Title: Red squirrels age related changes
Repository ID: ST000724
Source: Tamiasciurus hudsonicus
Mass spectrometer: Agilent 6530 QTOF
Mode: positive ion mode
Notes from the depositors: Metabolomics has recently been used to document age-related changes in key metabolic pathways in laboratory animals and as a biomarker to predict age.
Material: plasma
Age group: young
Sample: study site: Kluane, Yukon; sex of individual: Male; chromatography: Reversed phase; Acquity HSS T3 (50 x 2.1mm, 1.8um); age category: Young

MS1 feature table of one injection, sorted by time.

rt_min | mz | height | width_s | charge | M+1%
0.11 | 158.964 | 3.2e3 | 10 | 1 | 15
0.21 | 158.961 | 3.2e3 | 21 | - | -
0.50 | 143.960 | 9.9e3 | 3 | - | -
0.50 | 145.954 | 4.4e3 | 3 | - | -
0.50 | 99.973 | 4.2e3 | 4 | - | -
0.50 | 128.019 | 4.2e3 | 3 | - | -
0.50 | 186.981 | 3.6e3 | 3 | - | -
0.51 | 184.986 | 9.8e3 | 3 | - | -
0.51 | 141.001 | 5.6e3 | 3 | - | -
0.51 | 142.996 | 3.1e3 | 3 | - | -
0.51 | 114.987 | 2.8e3 | 3 | - | -
0.52 | 116.071 | 9.7e3 | 3 | - | -
0.52 | 130.086 | 9.5e3 | 3 | - | -
0.52 | 115.086 | 5.9e3 | 3 | - | -
0.52 | 146.165 | 5.4e3 | 5 | - | -
0.53 | 64.016 | 6.2e3 | 2 | - | -
0.54 | 408.919 | 5.9e3 | 2 | 1 | 21
0.54 | 155.079 | 5.7e3 | 4 | - | -
0.54 | 340.932 | 4.6e3 | 2 | - | -
0.54 | 544.895 | 4.0e3 | 2 | - | -
0.54 | 476.908 | 4.0e3 | 2 | - | -
0.54 | 156.078 | 2.6e3 | 3 | - | -
0.54 | 327.052 | 8.1e3 | 3 | - | -
0.54 | 177.061 | 7.0e3 | 4 | - | -
0.54 | 313.036 | 6.5e3 | 3 | - | -
0.54 | 516.997 | 3.6e3 | 3 | - | -
0.54 | 884.833 | 3.0e3 | 2 | - | -
0.54 | 463.027 | 2.7e3 | 3 | - | -
0.54 | 599.002 | 2.6e3 | 3 | - | -
0.55 | 736.856 | 1.4e4 | 2 | - | -
0.55 | 804.844 | 1.4e4 | 2 | - | -
0.55 | 872.830 | 1.3e4 | 2 | - | -
0.55 | 668.867 | 9.5e3 | 2 | - | -
0.55 | 446.888 | 9.2e3 | 3 | - | -
0.55 | 514.875 | 5.3e3 | 2 | - | -
0.55 | 174.937 | 5.3e3 | 3 | - | -
0.55 | 582.863 | 4.6e3 | 2 | - | -
0.55 | 805.346 | 4.6e3 | 2 | - | -
0.55 | 737.355 | 4.2e3 | 2 | - | -
0.55 | 310.913 | 4.2e3 | 3 | - | -
